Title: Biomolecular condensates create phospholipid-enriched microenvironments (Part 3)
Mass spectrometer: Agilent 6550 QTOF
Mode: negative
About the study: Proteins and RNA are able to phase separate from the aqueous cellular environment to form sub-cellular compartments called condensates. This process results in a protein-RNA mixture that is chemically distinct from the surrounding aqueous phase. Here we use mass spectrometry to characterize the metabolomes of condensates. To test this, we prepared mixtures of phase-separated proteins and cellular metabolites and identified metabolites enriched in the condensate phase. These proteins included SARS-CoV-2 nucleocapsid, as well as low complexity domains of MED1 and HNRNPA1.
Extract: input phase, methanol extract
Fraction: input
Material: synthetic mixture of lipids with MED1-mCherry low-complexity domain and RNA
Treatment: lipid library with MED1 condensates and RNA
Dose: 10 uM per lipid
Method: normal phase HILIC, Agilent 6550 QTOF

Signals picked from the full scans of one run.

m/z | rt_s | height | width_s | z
654.117 | 78 | 2.7e4 | 6 | -
664.042 | 78 | 2.6e4 | 8 | -
678.053 | 78 | 2.6e4 | 6 | -
710.026 | 78 | 2.5e4 | 7 | -
634.020 | 78 | 2.5e4 | 7 | 1
1181.512 | 78 | 2.4e4 | 5 | 1
592.126 | 78 | 2.3e4 | 5 | -
650.031 | 78 | 2.3e4 | 8 | 1
630.080 | 78 | 2.2e4 | 6 | -
465.931 | 78 | 2.2e4 | 4 | -
578.109 | 78 | 2.1e4 | 6 | -
616.056 | 78 | 2.1e4 | 4 | -
712.024 | 78 | 2.1e4 | 9 | 1
694.017 | 78 | 1.9e4 | 6 | 1
178.844 | 78 | 1.9e4 | 8 | -
644.095 | 78 | 1.9e4 | 5 | -
594.124 | 78 | 1.9e4 | 5 | -
644.037 | 78 | 1.8e4 | 9 | -
294.984 | 78 | 1.7e4 | 12 | -
580.106 | 78 | 1.7e4 | 6 | -
195.954 | 78 | 1.6e4 | 6 | -
672.055 | 78 | 1.6e4 | 5 | -
580.215 | 78 | 1.5e4 | 6 | -
608.139 | 78 | 1.5e4 | 5 | -
666.030 | 78 | 1.4e4 | 8 | -
663.035 | 78 | 1.4e4 | 8 | -
620.011 | 78 | 1.4e4 | 4 | -
356.174 | 78 | 1.3e4 | 14 | -
720.040 | 78 | 1.2e4 | 5 | -
709.032 | 78 | 1.2e4 | 8 | -
665.037 | 78 | 1.1e4 | 6 | -
734.046 | 78 | 1.1e4 | 4 | -
699.019 | 78 | 1.0e4 | 8 | -
194.991 | 79 | 3.3e4 | 10 | -
600.049 | 79 | 3.0e4 | 7 | -
928.084 | 79 | 3.0e4 | 7 | -
169.016 | 79 | 2.8e4 | 12 | -
598.050 | 79 | 2.7e4 | 8 | -
276.995 | 79 | 2.6e4 | 9 | -
244.989 | 79 | 2.6e4 | 11 | -
965.279 | 79 | 2.6e4 | 5 | -
625.213 | 79 | 2.2e4 | 5 | -
309.001 | 79 | 2.2e4 | 16 | -
632.022 | 79 | 2.2e4 | 7 | 1
586.036 | 79 | 2.1e4 | 8 | -
584.038 | 79 | 2.1e4 | 8 | -
326.992 | 79 | 2.0e4 | 9 | -
197.049 | 79 | 1.9e4 | 33 | -
602.044 | 79 | 1.9e4 | 8 | -
373.012 | 79 | 1.9e4 | 26 | -
914.067 | 79 | 1.8e4 | 5 | -
958.057 | 79 | 1.7e4 | 5 | -
566.091 | 79 | 1.6e4 | 5 | -
230.989 | 79 | 1.6e4 | 8 | -
564.094 | 79 | 1.6e4 | 5 | -
805.438 | 79 | 1.6e4 | 4 | -
570.028 | 79 | 1.5e4 | 8 | -
409.002 | 79 | 1.5e4 | 11 | -
900.054 | 79 | 1.5e4 | 4 | -
596.051 | 79 | 1.5e4 | 5 | -
588.034 | 79 | 1.4e4 | 6 | -
376.995 | 79 | 1.4e4 | 29 | -
630.025 | 79 | 1.4e4 | 8 | -
572.026 | 79 | 1.4e4 | 6 | -
505.017 | 79 | 1.3e4 | 12 | -
601.038 | 79 | 1.2e4 | 7 | -
537.022 | 79 | 1.2e4 | 12 | -
585.024 | 79 | 1.2e4 | 6 | -
595.026 | 79 | 1.2e4 | 13 | -
711.014 | 79 | 1.1e4 | 5 | -
659.041 | 79 | 1.1e4 | 7 | -
661.036 | 79 | 1.0e4 | 11 | -
625.030 | 79 | 9.7e3 | 8 | -
571.021 | 79 | 9.4e3 | 7 | -
669.026 | 79 | 9.1e3 | 11 | -
200.003 | 80 | 3.5e4 | 7 | -
175.981 | 80 | 3.3e4 | 6 | -
872.027 | 80 | 3.0e4 | 8 | 1
130.993 | 80 | 2.8e4 | 9 | -
183.032 | 80 | 2.5e4 | 8 | -
283.112 | 80 | 2.4e4 | 5 | -
963.278 | 80 | 2.4e4 | 4 | -
413.971 | 80 | 2.3e4 | 7 | -
192.992 | 80 | 2.2e4 | 9 | -
164.002 | 80 | 2.2e4 | 7 | -
259.002 | 80 | 2.0e4 | 7 | -
255.992 | 80 | 1.9e4 | 5 | -
886.041 | 80 | 1.9e4 | 7 | -
341.006 | 80 | 1.8e4 | 21 | -
180.990 | 80 | 1.7e4 | 11 | -
140.986 | 80 | 1.7e4 | 5 | -
80.916 | 80 | 1.7e4 | 4 | -
355.011 | 80 | 1.5e4 | 7 | -
423.013 | 80 | 1.4e4 | 20 | -
473.012 | 80 | 1.4e4 | 8 | -
78.919 | 80 | 1.3e4 | 4 | -
242.990 | 80 | 1.3e4 | 11 | -
305.001 | 80 | 1.3e4 | 13 | -
483.020 | 80 | 1.2e4 | 6 | -
574.024 | 80 | 1.2e4 | 6 | -
455.014 | 80 | 1.2e4 | 12 | -
519.022 | 80 | 1.2e4 | 8 | -
482.027 | 80 | 1.2e4 | 8 | -
531.020 | 80 | 1.2e4 | 8 | -
599.028 | 80 | 1.2e4 | 11 | -
587.027 | 80 | 1.2e4 | 10 | -
523.014 | 80 | 1.2e4 | 11 | -
581.020 | 80 | 1.1e4 | 13 | -
631.024 | 80 | 1.1e4 | 8 | -
437.012 | 80 | 1.1e4 | 4 | -
569.023 | 80 | 1.1e4 | 13 | -
459.008 | 80 | 1.1e4 | 11 | -
324.015 | 80 | 1.1e4 | 14 | -
419.006 | 80 | 1.1e4 | 5 | -
323.010 | 80 | 1.1e4 | 11 | -
551.024 | 80 | 1.1e4 | 11 | -
421.014 | 80 | 1.1e4 | 14 | -
357.009 | 80 | 1.1e4 | 5 | -
301.009 | 80 | 1.1e4 | 10 | -
399.015 | 80 | 1.1e4 | 12 | -
567.016 | 80 | 1.1e4 | 7 | -
335.008 | 80 | 1.1e4 | 7 | -
485.017 | 80 | 1.1e4 | 12 | -
385.015 | 80 | 1.1e4 | 5 | -
501.023 | 80 | 1.1e4 | 10 | -
230.007 | 80 | 1.0e4 | 8 | -
467.019 | 80 | 1.0e4 | 12 | -
583.029 | 80 | 1.0e4 | 6 | -
465.022 | 80 | 1.0e4 | 11 | -
365.014 | 80 | 1.0e4 | 4 | -
337.011 | 80 | 1.0e4 | 12 | -
339.013 | 80 | 1.0e4 | 5 | -
451.018 | 80 | 1.0e4 | 6 | -
413.011 | 80 | 1.0e4 | 5 | -
443.019 | 80 | 9.9e3 | 5 | -
199.016 | 80 | 9.9e3 | 4 | -
568.029 | 80 | 9.6e3 | 6 | -
488.023 | 80 | 9.4e3 | 11 | -
579.025 | 80 | 9.3e3 | 10 | -
406.019 | 80 | 9.2e3 | 10 | -
590.032 | 80 | 8.9e3 | 8 | -
586.292 | 81 | 3.6e4 | 4 | -
100.004 | 81 | 2.7e4 | 5 | -
698.285 | 81 | 2.4e4 | 7 | -
185.025 | 81 | 2.4e4 | 7 | -
199.061 | 81 | 2.1e4 | 5 | -
165.019 | 81 | 1.9e4 | 9 | -
359.001 | 81 | 1.8e4 | 8 | -
277.184 | 81 | 1.7e4 | 5 | -
784.004 | 81 | 1.7e4 | 5 | -
582.038 | 81 | 1.6e4 | 11 | -
441.008 | 81 | 1.4e4 | 14 | -
405.015 | 81 | 1.4e4 | 24 | -
317.014 | 81 | 1.3e4 | 6 | -
356.010 | 81 | 1.3e4 | 5 | -
307.006 | 81 | 1.2e4 | 8 | -
349.012 | 81 | 1.2e4 | 9 | -
285.006 | 81 | 1.2e4 | 5 | -
645.028 | 81 | 1.2e4 | 7 | -
367.014 | 81 | 1.2e4 | 7 | -
469.017 | 81 | 1.1e4 | 7 | -
435.018 | 81 | 1.1e4 | 10 | -
287.003 | 81 | 1.1e4 | 8 | -
387.012 | 81 | 1.1e4 | 6 | -
589.029 | 81 | 1.1e4 | 7 | -
517.018 | 81 | 1.1e4 | 12 | -
511.023 | 81 | 1.1e4 | 4 | -
555.019 | 81 | 1.1e4 | 12 | -
593.023 | 81 | 1.0e4 | 5 | -
300.011 | 81 | 1.0e4 | 5 | -
431.019 | 81 | 1.0e4 | 11 | -
529.020 | 81 | 1.0e4 | 4 | -
176.999 | 81 | 9.8e3 | 4 | -
577.025 | 81 | 9.7e3 | 9 | -
481.022 | 81 | 9.6e3 | 13 | -
453.014 | 81 | 9.5e3 | 4 | -
611.022 | 81 | 9.3e3 | 4 | -
639.026 | 81 | 9.3e3 | 10 | -
597.029 | 81 | 9.2e3 | 4 | -
477.018 | 81 | 9.2e3 | 11 | -
445.020 | 81 | 9.1e3 | 5 | -
535.017 | 81 | 8.9e3 | 10 | -
580.024 | 81 | 8.6e3 | 9 | -
226.978 | 82 | 3.6e4 | 7 | -
155.071 | 82 | 3.6e4 | 5 | -
226.992 | 82 | 2.8e4 | 7 | -
201.040 | 82 | 2.5e4 | 5 | -
257.939 | 82 | 2.4e4 | 7 | -
649.047 | 82 | 2.0e4 | 5 | -
72.993 | 82 | 2.0e4 | 5 | -
115.003 | 82 | 1.6e4 | 4 | -
283.011 | 82 | 1.6e4 | 29 | -
142.995 | 82 | 1.5e4 | 4 | -
196.986 | 82 | 1.4e4 | 5 | -
41.998 | 82 | 1.4e4 | 4 | -
425.036 | 82 | 1.4e4 | 6 | -
487.020 | 82 | 1.3e4 | 25 | -
619.024 | 82 | 1.1e4 | 9 | -
449.015 | 82 | 1.1e4 | 12 | -
591.025 | 82 | 1.1e4 | 14 | -
447.022 | 82 | 1.0e4 | 9 | -
521.022 | 82 | 9.4e3 | 4 | -
417.241 | 83 | 3.2e4 | 10 | 1
493.079 | 83 | 1.7e4 | 19 | -
250.146 | 83 | 1.7e4 | 9 | -
157.863 | 83 | 1.6e4 | 18 | -
417.016 | 83 | 1.1e4 | 8 | -
369.204 | 84 | 2.5e4 | 6 | -
903.334 | 84 | 2.1e4 | 11 | -
495.300 | 84 | 1.8e4 | 15 | -
580.341 | 84 | 1.6e4 | 5 | -
422.229 | 84 | 1.5e4 | 8 | -
229.962 | 84 | 1.3e4 | 4 | -
193.088 | 85 | 1.9e4 | 16 | -
267.089 | 85 | 1.2e4 | 16 | -
395.275 | 86 | 1.9e4 | 4 | -
100.946 | 86 | 1.1e4 | 4 | -
315.209 | 87 | 2.9e4 | 4 | -
672.404 | 87 | 2.3e4 | 6 | -
714.451 | 87 | 2.0e4 | 5 | -
278.152 | 87 | 1.7e4 | 5 | -
546.262 | 87 | 1.7e4 | 9 | -
640.399 | 87 | 1.4e4 | 5 | -
257.994 | 87 | 1.2e4 | 13 | -
327.061 | 88 | 2.3e4 | 9 | -
626.509 | 88 | 2.2e4 | 6 | -
138.021 | 88 | 2.0e4 | 14 | -
365.246 | 88 | 1.6e4 | 6 | -
165.979 | 88 | 1.4e4 | 6 | -
625.240 | 88 | 1.3e4 | 10 | -
535.247 | 88 | 1.2e4 | 5 | -
449.240 | 89 | 3.3e4 | 5 | -
456.019 | 89 | 3.0e4 | 5 | -
533.028 | 89 | 2.2e4 | 4 | -
341.162 | 89 | 2.2e4 | 13 | -
305.187 | 89 | 2.1e4 | 11 | -
599.490 | 89 | 2.0e4 | 6 | -
198.032 | 89 | 1.8e4 | 4 | -
551.242 | 89 | 1.7e4 | 6 | -
465.267 | 89 | 1.7e4 | 4 | -
424.274 | 89 | 1.7e4 | 7 | -
545.186 | 89 | 1.7e4 | 5 | -
458.007 | 89 | 1.6e4 | 4 | -
341.193 | 89 | 1.2e4 | 12 | -
488.237 | 90 | 3.3e4 | 11 | 1
440.264 | 90 | 2.9e4 | 7 | -
448.174 | 90 | 2.7e4 | 6 | -
467.287 | 90 | 2.3e4 | 7 | -
372.166 | 90 | 2.2e4 | 4 | -
535.012 | 90 | 2.2e4 | 4 | -
341.269 | 90 | 2.0e4 | 13 | -
613.467 | 90 | 2.0e4 | 9 | -
442.266 | 90 | 1.7e4 | 4 | -
619.277 | 90 | 1.5e4 | 14 | -
433.283 | 90 | 1.1e4 | 5 | -
639.256 | 90 | 1.0e4 | 9 | -
567.313 | 91 | 3.7e4 | 7 | -
239.129 | 91 | 3.4e4 | 19 | -
621.126 | 91 | 2.9e4 | 17 | -
214.970 | 91 | 2.8e4 | 15 | -
581.293 | 91 | 2.3e4 | 7 | -
615.481 | 91 | 2.2e4 | 6 | -
313.238 | 91 | 2.1e4 | 11 | -
445.290 | 91 | 1.9e4 | 10 | -
184.018 | 91 | 1.9e4 | 5 | -
351.133 | 91 | 1.8e4 | 11 | -
640.488 | 91 | 1.6e4 | 8 | -
351.223 | 91 | 1.6e4 | 4 | -
449.275 | 91 | 1.6e4 | 8 | -
642.504 | 91 | 1.5e4 | 5 | -
349.211 | 91 | 1.4e4 | 10 | -
523.938 | 91 | 1.3e4 | 7 | -
487.231 | 91 | 1.2e4 | 10 | -
223.134 | 91 | 1.2e4 | 11 | -
241.143 | 91 | 1.2e4 | 6 | -
243.979 | 91 | 1.1e4 | 5 | -
146.985 | 91 | 1.0e4 | 10 | -
429.297 | 92 | 3.6e4 | 8 | -
329.036 | 92 | 3.3e4 | 15 | -
116.929 | 92 | 2.3e4 | 28 | -
351.078 | 92 | 2.2e4 | 8 | -
253.145 | 92 | 2.1e4 | 12 | -
162.020 | 92 | 1.9e4 | 11 | -
237.149 | 92 | 1.5e4 | 10 | -
341.197 | 92 | 1.3e4 | 10 | -
250.145 | 92 | 1.1e4 | 9 | -
499.023 | 92 | 1.1e4 | 7 | -
185.020 | 92 | 1.1e4 | 11 | -
306.173 | 93 | 3.6e4 | 4 | -
389.047 | 93 | 2.3e4 | 14 | -
137.892 | 93 | 2.0e4 | 19 | -
340.003 | 93 | 1.8e4 | 34 | -
583.305 | 93 | 1.8e4 | 7 | -
300.011 | 93 | 1.3e4 | 8 | -
441.011 | 93 | 1.3e4 | 8 | -
417.210 | 93 | 1.3e4 | 9 | -
419.276 | 93 | 1.1e4 | 10 | -
343.010 | 93 | 1.1e4 | 13 | -
463.023 | 93 | 1.1e4 | 8 | -
447.306 | 94 | 3.6e4 | 10 | -
344.163 | 94 | 3.5e4 | 10 | -
658.065 | 94 | 3.2e4 | 16 | -
433.328 | 94 | 2.8e4 | 7 | -
407.307 | 94 | 2.7e4 | 5 | -
434.267 | 94 | 1.9e4 | 16 | -
135.972 | 94 | 1.7e4 | 16 | -
383.022 | 94 | 1.5e4 | 7 | -
385.020 | 94 | 1.3e4 | 7 | -
365.017 | 94 | 1.1e4 | 7 | -
467.019 | 94 | 9.9e3 | 11 | -
431.017 | 94 | 9.8e3 | 9 | -
408.306 | 95 | 3.4e4 | 6 | -
376.058 | 95 | 3.1e4 | 19 | -
322.971 | 95 | 3.1e4 | 6 | -
955.972 | 95 | 2.8e4 | 18 | -
347.009 | 95 | 2.0e4 | 22 | -
226.988 | 95 | 1.8e4 | 14 | -
427.009 | 95 | 1.8e4 | 5 | -
268.998 | 95 | 1.8e4 | 12 | -
414.286 | 95 | 1.7e4 | 4 | -
192.985 | 95 | 1.7e4 | 4 | -
359.006 | 95 | 1.5e4 | 11 | -
409.005 | 95 | 1.4e4 | 15 | -
659.060 | 95 | 1.4e4 | 14 | -
429.009 | 95 | 1.3e4 | 5 | -
96.960 | 95 | 1.3e4 | 16 | -
393.016 | 95 | 1.3e4 | 8 | -
329.233 | 95 | 1.2e4 | 7 | -
449.232 | 95 | 1.2e4 | 5 | -
455.018 | 95 | 1.2e4 | 10 | -
484.233 | 95 | 1.1e4 | 4 | -
353.015 | 95 | 1.0e4 | 7 | -
371.018 | 95 | 9.9e3 | 6 | -
919.228 | 96 | 3.5e4 | 13 | 1
418.271 | 96 | 3.5e4 | 13 | -
363.998 | 96 | 2.8e4 | 5 | -
171.066 | 96 | 2.6e4 | 10 | -
372.931 | 96 | 2.4e4 | 5 | -
307.022 | 96 | 2.0e4 | 5 | -
241.003 | 96 | 1.8e4 | 22 | -
167.035 | 96 | 1.7e4 | 5 | -
219.103 | 96 | 1.7e4 | 10 | -
130.993 | 96 | 1.7e4 | 12 | -
239.059 | 96 | 1.7e4 | 35 | -
449.322 | 96 | 1.6e4 | 10 | -
327.130 | 96 | 1.6e4 | 5 | -
282.035 | 96 | 1.5e4 | 4 | -
294.987 | 96 | 1.4e4 | 9 | -
631.478 | 96 | 1.4e4 | 4 | -
428.009 | 96 | 1.2e4 | 5 | -
349.015 | 96 | 1.2e4 | 7 | -
136.996 | 96 | 1.1e4 | 10 | -
333.029 | 96 | 1.1e4 | 14 | -
457.020 | 96 | 9.8e3 | 10 | -
378.276 | 97 | 3.4e4 | 5 | -
308.185 | 97 | 2.9e4 | 12 | -
328.169 | 97 | 2.8e4 | 11 | -
431.221 | 97 | 2.7e4 | 13 | -
444.021 | 97 | 2.4e4 | 4 | -
118.993 | 97 | 2.0e4 | 12 | -
424.299 | 97 | 1.9e4 | 4 | -
489.344 | 97 | 1.9e4 | 5 | -
316.040 | 97 | 1.9e4 | 14 | -
225.043 | 97 | 1.8e4 | 14 | -
181.017 | 97 | 1.6e4 | 10 | -
180.991 | 97 | 1.5e4 | 11 | -
381.015 | 97 | 1.5e4 | 6 | -
319.015 | 97 | 1.3e4 | 4 | -
416.255 | 97 | 1.3e4 | 5 | -
272.105 | 97 | 1.2e4 | 5 | -
227.022 | 97 | 1.2e4 | 6 | -
298.031 | 97 | 1.2e4 | 4 | -
327.254 | 97 | 1.1e4 | 11 | -
433.043 | 97 | 1.1e4 | 6 | -
433.221 | 97 | 1.1e4 | 7 | -
635.049 | 97 | 1.1e4 | 4 | -
347.151 | 97 | 1.1e4 | 4 | -
447.027 | 97 | 1.1e4 | 9 | -
459.006 | 97 | 1.0e4 | 8 | -
419.019 | 97 | 1.0e4 | 10 | -
957.973 | 97 | 9.7e3 | 7 | -
431.089 | 97 | 9.4e3 | 4 | -
273.036 | 98 | 3.8e4 | 4 | -
306.181 | 98 | 3.0e4 | 5 | -
132.900 | 98 | 2.9e4 | 20 | -
132.955 | 98 | 2.0e4 | 13 | -
283.030 | 98 | 1.9e4 | 4 | -
158.939 | 98 | 1.8e4 | 4 | -
276.998 | 98 | 1.8e4 | 9 | -
239.022 | 98 | 1.8e4 | 37 | -
223.020 | 98 | 1.8e4 | 10 | -
236.130 | 98 | 1.7e4 | 9 | -
121.030 | 98 | 1.7e4 | 10 | -
324.182 | 98 | 1.7e4 | 4 | -
941.209 | 98 | 1.5e4 | 8 | -
182.989 | 98 | 1.4e4 | 7 | -
346.159 | 98 | 1.4e4 | 11 | -
330.163 | 98 | 1.4e4 | 11 | -
310.029 | 98 | 1.3e4 | 9 | -
253.037 | 98 | 1.3e4 | 16 | -
